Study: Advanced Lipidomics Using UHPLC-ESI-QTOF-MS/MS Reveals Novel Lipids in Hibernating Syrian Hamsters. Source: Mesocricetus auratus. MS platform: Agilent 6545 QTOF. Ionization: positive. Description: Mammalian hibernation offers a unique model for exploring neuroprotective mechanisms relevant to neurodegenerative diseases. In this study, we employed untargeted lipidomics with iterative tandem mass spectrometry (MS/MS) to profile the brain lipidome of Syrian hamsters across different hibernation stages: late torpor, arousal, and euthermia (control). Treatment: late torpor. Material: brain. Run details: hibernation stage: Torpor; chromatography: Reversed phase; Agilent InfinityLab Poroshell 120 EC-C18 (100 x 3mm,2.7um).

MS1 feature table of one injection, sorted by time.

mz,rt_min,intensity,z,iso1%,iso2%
401.265,0.94,1.7e3,-,-,-
347.222,0.94,1.7e3,-,-,-
416.265,0.94,1.4e3,-,-,-
463.280,0.94,1.4e3,-,-,-
508.267,0.94,1.4e3,-,-,-
394.275,0.94,1.3e3,-,-,-
550.313,0.94,1.3e3,-,-,-
568.324,0.94,1.2e3,-,-,-
345.205,0.94,1.2e3,-,-,-
574.277,0.94,1.0e3,-,-,-
415.276,0.94,1.0e3,-,-,-
414.249,0.94,9.7e2,-,-,-
453.260,0.94,9.1e2,-,-,-
225.016,0.94,8.5e2,-,-,-
487.343,0.94,8.2e2,-,-,-
462.290,0.94,8.0e2,-,-,-
724.402,0.94,7.7e2,-,-,-
457.290,0.95,5.6e3,1,32,-
473.285,0.95,4.2e3,1,29,-
419.185,0.95,2.8e3,-,-,-
363.216,0.95,2.7e3,1,37,-
351.194,0.95,2.2e3,-,-,-
407.245,0.95,2.0e3,-,-,-
346.259,0.95,1.7e3,-,-,-
419.277,0.95,1.6e3,-,-,-
287.207,0.95,1.3e3,-,-,-
439.316,0.95,1.2e3,-,-,-
330.263,0.95,1.1e3,-,-,-
447.213,0.95,9.5e2,-,-,-
417.167,0.95,9.4e2,-,-,-
710.387,0.95,8.3e2,-,-,-
489.317,0.95,8.3e2,-,-,-
221.153,0.95,7.6e2,-,-,-
369.274,0.97,3.1e3,-,-,-
367.188,0.97,2.7e3,-,-,-
465.296,0.97,2.5e3,-,-,-
399.214,0.97,2.0e3,-,-,-
638.366,0.97,2.0e3,1,38,-
510.317,0.97,1.9e3,-,-,-
668.376,0.97,1.9e3,1,41,-
254.185,0.97,1.9e3,-,-,-
383.220,0.97,1.8e3,-,-,-
349.178,0.97,1.8e3,-,-,-
526.314,0.97,1.5e3,-,-,-
369.237,0.97,1.5e3,-,-,-
383.245,0.97,1.4e3,-,-,-
398.253,0.97,1.4e3,-,-,-
578.308,0.97,1.3e3,-,-,-
594.304,0.97,1.2e3,-,-,-
400.269,0.97,1.1e3,-,-,-
610.334,0.97,1.1e3,-,-,-
626.330,0.97,1.1e3,-,-,-
508.303,0.97,1.0e3,-,-,-
596.319,0.97,9.4e2,-,-,-
345.240,0.97,9.2e2,-,-,-
529.297,0.97,9.2e2,-,-,-
484.271,0.97,8.8e2,-,-,-
366.235,0.97,8.2e2,-,-,-
270.145,0.97,7.3e2,-,-,-
245.186,0.99,4.9e3,-,-,-
411.285,0.99,4.3e3,1,28,-
293.211,0.99,3.3e3,-,-,-
255.170,0.99,3.2e3,-,-,-
144.102,0.99,2.7e3,-,-,-
485.322,0.99,2.6e3,-,-,-
469.326,0.99,2.5e3,1,32,-
652.382,0.99,2.4e3,1,39,-
467.311,0.99,2.4e3,-,-,-
417.295,0.99,2.4e3,-,-,-
437.264,0.99,2.0e3,-,-,-
501.316,0.99,2.0e3,-,-,-
483.306,0.99,1.9e3,1,45,-
401.303,0.99,1.9e3,-,-,-
353.209,0.99,1.9e3,-,-,-
363.252,0.99,1.8e3,-,-,-
455.310,0.99,1.6e3,-,-,-
419.311,0.99,1.6e3,-,-,-
396.278,0.99,1.6e3,-,-,-
313.237,0.99,1.5e3,-,-,-
654.362,0.99,1.5e3,-,-,-
708.442,0.99,1.4e3,-,-,-
549.389,0.99,1.4e3,-,-,-
421.269,0.99,1.4e3,-,-,-
636.350,0.99,1.3e3,-,-,-
417.266,0.99,1.2e3,-,-,-
724.438,0.99,1.2e3,-,-,-
361.234,0.99,1.2e3,-,-,-
158.092,0.99,1.2e3,-,-,-
371.255,0.99,1.1e3,-,-,-
399.285,0.99,1.1e3,-,-,-
449.229,0.99,1.1e3,-,-,-
371.220,0.99,1.1e3,-,-,-
535.371,0.99,1.0e3,-,-,-
471.307,0.99,1.0e3,-,-,-
325.228,0.99,9.8e2,-,-,-
375.252,0.99,9.8e2,-,-,-
533.394,0.99,9.7e2,-,-,-
437.300,0.99,9.5e2,-,-,-
348.274,0.99,9.4e2,-,-,-
443.239,0.99,9.4e2,-,-,-
427.246,0.99,9.1e2,-,-,-
461.322,0.99,9.0e2,-,-,-
710.425,0.99,8.9e2,-,-,-
311.197,0.99,8.8e2,-,-,-
429.256,0.99,8.7e2,-,-,-
355.223,0.99,8.6e2,-,-,-
435.304,0.99,8.0e2,-,-,-
373.235,0.99,7.6e2,-,-,-
311.221,1.00,3.1e3,1,33,-
423.285,1.00,1.9e3,-,-,-
650.366,1.00,1.3e3,-,-,-
519.377,1.00,1.0e3,-,-,-
257.186,1.00,1.0e3,-,-,-
381.202,1.00,9.5e2,-,-,-
471.342,1.00,8.0e2,-,-,-
430.244,1.02,3.2e3,-,-,-
176.138,1.02,1.2e3,-,-,-
357.275,1.04,4.2e3,1,29,-
144.927,1.04,1.4e3,-,-,-
180.903,1.04,1.1e3,-,-,-
202.180,1.04,9.1e2,-,-,-
522.282,1.04,7.8e2,-,-,-
384.309,1.05,3.9e3,-,-,-
523.361,1.05,2.6e3,-,-,-
107.086,1.05,1.6e3,-,-,-
269.211,1.05,1.3e3,-,-,-
366.300,1.05,1.3e3,-,-,-
339.258,1.05,1.1e3,-,-,-
536.298,1.05,9.5e2,-,-,-
491.335,1.05,9.5e2,-,-,-
376.269,1.05,9.3e2,-,-,-
291.194,1.05,9.1e2,-,-,-
471.241,1.05,7.6e2,-,-,-
312.192,1.05,7.4e2,-,-,-
453.167,1.07,4.8e3,-,-,-
460.270,1.07,4.6e3,-,-,-
135.080,1.07,4.4e3,-,-,-
397.200,1.07,3.1e3,-,-,-
562.337,1.07,3.1e3,-,-,-
507.366,1.07,2.9e3,1,38,-
574.338,1.07,2.8e3,-,-,-
295.118,1.07,2.7e3,-,-,-
548.322,1.07,2.7e3,-,-,-
560.327,1.07,2.6e3,-,-,-
488.299,1.07,2.4e3,-,-,-
447.297,1.07,2.1e3,1,42,-
431.304,1.07,2.0e3,-,-,-
544.363,1.07,1.8e3,-,-,-
251.200,1.07,1.5e3,-,-,-
503.267,1.07,1.5e3,-,-,-
534.312,1.07,1.2e3,-,-,-
502.318,1.07,1.2e3,-,-,-
176.122,1.09,4.0e3,1,15,-
259.201,1.09,2.5e3,-,-,-
416.338,1.09,1.6e3,1,40,-
391.252,1.09,1.3e3,-,-,-
281.211,1.09,8.6e2,-,-,-
496.303,1.10,3.0e3,-,-,-
432.331,1.10,2.2e3,1,38,-
189.160,1.10,1.3e3,-,-,-
636.386,1.10,1.1e3,-,-,-
324.227,1.10,9.3e2,-,-,-
205.159,1.10,8.5e2,-,-,-
405.203,1.10,8.5e2,-,-,-
389.299,1.10,8.4e2,-,-,-
325.234,1.10,8.2e2,-,-,-
156.077,1.12,5.1e3,-,-,-
403.188,1.12,9.6e2,-,-,-
373.269,1.14,4.1e3,1,23,-
599.389,1.14,2.3e3,-,-,-
327.232,1.14,1.9e3,-,-,-
576.329,1.14,1.3e3,-,-,-
451.316,1.14,9.8e2,-,-,-
388.316,1.14,7.9e2,-,-,-
400.305,1.15,4.4e3,-,-,-
277.216,1.15,3.1e3,-,-,-
382.295,1.15,2.9e3,1,28,-
265.216,1.15,2.6e3,-,-,-
465.305,1.15,2.6e3,1,37,-
355.259,1.15,2.3e3,1,24,-
283.227,1.15,2.2e3,-,-,-
130.087,1.15,2.1e3,-,-,-
431.312,1.15,1.1e3,-,-,-
305.210,1.15,1.1e3,-,-,-
524.364,1.15,1.1e3,-,-,-
383.215,1.15,8.1e2,-,-,-
110.071,1.17,4.3e3,-,-,-
507.367,1.17,2.9e3,-,-,-
449.309,1.17,1.9e3,-,-,-
489.368,1.17,1.9e3,1,39,-
130.097,1.17,1.8e3,-,-,-
147.114,1.17,1.7e3,-,-,-
370.277,1.17,1.6e3,-,-,-
377.277,1.17,1.3e3,-,-,-
475.338,1.17,9.0e2,-,-,-
505.352,1.19,1.4e3,-,-,-
358.294,1.20,1.9e3,1,31,-
305.001,1.20,1.4e3,-,-,-
458.348,1.20,1.1e3,-,-,-
487.285,1.20,9.9e2,-,-,-
414.317,1.20,8.6e2,-,-,-
295.227,1.22,5.4e3,1,27,-
353.280,1.22,4.6e3,1,22,-
534.280,1.22,2.0e3,1,33,-
518.285,1.22,1.8e3,-,-,-
516.270,1.22,1.2e3,-,-,-
497.310,1.22,1.0e3,-,-,-
376.306,1.24,5.2e3,1,26,-
343.296,1.24,5.0e3,1,17,-
425.301,1.24,4.6e3,1,24,-
341.264,1.24,2.9e3,-,-,-
401.349,1.24,1.8e3,-,-,-
384.275,1.24,1.7e3,-,-,-
383.269,1.24,1.3e3,-,-,-
420.331,1.24,1.2e3,-,-,-
521.394,1.24,9.4e2,-,-,-
309.227,1.24,8.4e2,-,-,-
433.286,1.24,8.4e2,-,-,-
252.159,1.24,7.6e2,-,-,-
417.333,1.25,3.0e3,1,29,-
303.232,1.25,2.6e3,-,-,-
191.180,1.25,2.1e3,-,-,-
373.305,1.25,2.0e3,-,-,-
332.280,1.25,1.8e3,-,-,-
151.096,1.25,1.7e3,-,-,-
343.224,1.25,1.6e3,-,-,-
135.117,1.25,1.3e3,-,-,-
329.269,1.25,1.2e3,-,-,-
594.341,1.25,7.7e2,-,-,-
157.108,1.25,7.5e2,-,-,-
353.209,1.27,1.6e3,-,-,-
321.241,1.27,1.3e3,-,-,-
316.235,1.27,1.3e3,-,-,-
331.227,1.27,1.3e3,-,-,-
342.298,1.27,1.1e3,-,-,-
500.277,1.27,8.1e2,-,-,-
461.322,1.27,7.8e2,-,-,-
369.274,1.29,4.9e3,-,-,-
230.248,1.29,1.6e3,-,-,-
407.290,1.29,1.5e3,-,-,-
253.216,1.29,1.1e3,-,-,-
135.044,1.29,1.0e3,-,-,-
169.123,1.29,8.9e2,-,-,-
327.252,1.30,1.6e3,-,-,-
524.333,1.30,9.9e2,-,-,-
400.352,1.34,2.4e3,-,-,-
309.129,1.34,1.3e3,-,-,-
413.253,1.34,1.3e3,-,-,-
455.348,1.34,1.0e3,-,-,-
157.975,1.34,8.6e2,-,-,-
302.269,1.34,8.2e2,-,-,-
304.235,1.34,7.7e2,-,-,-
405.274,1.34,7.6e2,-,-,-
251.237,1.35,3.9e3,-,-,-
183.138,1.35,3.8e3,-,-,-
324.290,1.35,1.3e3,-,-,-
155.107,1.35,7.6e2,-,-,-
335.198,1.37,2.9e3,-,-,-
298.273,1.37,1.1e3,-,-,-
397.306,1.37,7.9e2,-,-,-
562.312,1.37,7.7e2,-,-,-
369.268,1.39,1.2e3,-,-,-
403.317,1.40,4.6e3,1,27,-
155.974,1.40,3.9e3,-,-,-
178.123,1.40,1.7e3,-,-,-
516.367,1.40,1.0e3,1,53,-
414.320,1.40,8.9e2,-,-,-
155.003,1.40,8.9e2,-,-,-
367.245,1.42,3.5e3,1,24,-
351.251,1.42,3.1e3,1,33,-
383.219,1.42,2.5e3,1,25,-
427.316,1.42,2.2e3,1,37,-
349.236,1.42,1.7e3,-,-,-
243.211,1.42,1.2e3,-,-,-
295.226,1.44,4.1e3,-,-,-
387.321,1.44,2.9e3,-,-,-
277.216,1.44,2.5e3,1,23,-
261.221,1.44,2.4e3,-,-,-
540.329,1.44,2.4e3,1,32,-
293.248,1.44,1.9e3,-,-,-
687.335,1.44,1.8e3,-,-,-
233.226,1.44,1.2e3,-,-,-
439.269,1.45,2.1e3,-,-,-
506.324,1.45,2.0e3,1,30,-
309.239,1.45,1.5e3,-,-,-
545.380,1.45,8.1e2,-,-,-
114.092,1.47,3.5e3,-,-,-
496.303,1.47,3.2e3,-,-,-
343.226,1.47,2.3e3,-,-,-
365.210,1.47,8.1e2,-,-,-
522.319,1.49,1.8e3,1,42,-
670.391,1.49,1.3e3,-,-,-
459.342,1.49,8.2e2,-,-,-
684.408,1.49,7.8e2,-,-,-
400.352,1.50,2.1e3,-,-,-
416.346,1.50,1.6e3,-,-,-
324.289,1.50,9.6e2,-,-,-
252.123,1.50,9.0e2,-,-,-
713.422,1.50,8.4e2,-,-,-
383.287,1.50,7.7e2,-,-,-
381.312,1.52,1.7e3,-,-,-
142.948,1.52,8.7e2,-,-,-
397.305,1.52,8.0e2,-,-,-
713.351,1.54,1.6e3,-,-,-
515.349,1.54,1.3e3,-,-,-
311.258,1.54,9.5e2,-,-,-
256.300,1.54,8.9e2,-,-,-
456.344,1.54,8.5e2,-,-,-
676.382,1.55,2.2e3,1,41,-
720.407,1.55,8.5e2,-,-,-
559.379,1.55,8.0e2,-,-,-
780.428,1.55,7.5e2,-,-,-
690.397,1.57,3.5e3,1,40,-
417.339,1.57,1.9e3,1,25,-
314.269,1.57,8.6e2,-,-,-
469.392,1.57,8.0e2,-,-,-
405.286,1.57,7.8e2,-,-,-
454.347,1.59,2.0e3,-,-,-
738.418,1.59,1.1e3,-,-,-
369.263,1.59,1.1e3,-,-,-
447.343,1.60,2.1e3,1,37,-
323.258,1.60,1.6e3,-,-,-
624.315,1.60,1.1e3,-,-,-
634.334,1.60,8.2e2,-,-,-
387.293,1.60,8.1e2,-,-,-
279.158,1.60,8.0e2,-,-,-
501.382,1.60,7.4e2,-,-,-
664.382,1.62,5.0e3,1,32,-
650.366,1.62,4.7e3,1,36,-
708.408,1.62,2.4e3,1,56,-
692.412,1.62,2.0e3,-,-,-
263.237,1.62,1.7e3,-,-,-
411.271,1.62,1.7e3,-,-,-
406.316,1.62,1.6e3,-,-,-
706.356,1.62,1.2e3,-,-,-
754.413,1.62,1.2e3,-,-,-
337.274,1.62,1.0e3,-,-,-
316.285,1.62,8.2e2,-,-,-
712.403,1.62,8.0e2,-,-,-
245.226,1.62,7.4e2,-,-,-
372.311,1.64,4.8e3,1,27,-
353.269,1.64,2.2e3,1,34,-
724.404,1.64,1.4e3,1,38,-
570.282,1.64,1.2e3,-,-,-
694.392,1.64,1.1e3,-,-,-
722.422,1.64,1.0e3,-,-,-
618.337,1.64,8.9e2,-,-,-
427.246,1.64,8.8e2,-,-,-
648.349,1.64,8.4e2,-,-,-
764.433,1.64,7.4e2,-,-,-
610.371,1.65,6.2e3,1,30,-
429.332,1.65,5.8e3,1,27,-
670.391,1.65,4.8e3,1,33,-
397.295,1.65,1.8e3,-,-,-
706.389,1.65,1.3e3,-,-,-
393.262,1.65,1.0e3,-,-,-
723.425,1.65,9.6e2,-,-,-
702.397,1.65,9.4e2,-,-,-
726.418,1.65,9.4e2,-,-,-
692.374,1.65,9.1e2,-,-,-
632.353,1.65,7.6e2,-,-,-
339.254,1.65,7.4e2,-,-,-
489.368,1.67,2.6e3,1,42,-
608.319,1.67,1.2e3,-,-,-
748.439,1.67,7.5e2,-,-,-
682.392,1.69,3.1e3,1,35,-
680.340,1.69,2.9e3,1,39,-
357.302,1.69,2.6e3,-,-,-
164.930,1.69,2.5e3,-,-,-
668.378,1.69,1.8e3,1,36,-
399.317,1.69,1.7e3,-,-,-
638.366,1.69,1.5e3,-,-,-
268.235,1.69,1.2e3,-,-,-
716.411,1.69,1.2e3,-,-,-
594.339,1.69,9.8e2,-,-,-
702.323,1.69,8.1e2,-,-,-
674.365,1.69,7.9e2,-,-,-
371.327,1.70,2.4e3,-,-,-
374.327,1.70,2.0e3,-,-,-
640.381,1.70,1.8e3,1,37,-
626.365,1.70,1.6e3,1,33,-
433.362,1.70,1.5e3,1,32,-
624.385,1.70,1.0e3,-,-,-
258.181,1.70,9.0e2,-,-,-
395.277,1.72,3.6e3,1,33,-
281.247,1.72,2.8e3,1,30,-
373.295,1.72,2.8e3,1,27,-
521.394,1.72,2.2e3,1,33,-
426.333,1.72,1.7e3,-,-,-
680.412,1.72,1.6e3,1,56,-
400.297,1.72,8.9e2,-,-,-
299.258,1.72,8.5e2,-,-,-
412.306,1.74,2.6e3,-,-,-
186.912,1.74,1.8e3,-,-,-
368.279,1.74,1.6e3,-,-,-
676.382,1.74,1.1e3,-,-,-
734.424,1.74,1.1e3,1,48,-
302.268,1.74,9.8e2,-,-,-
445.330,1.74,9.8e2,-,-,-
470.360,1.74,9.7e2,-,-,-
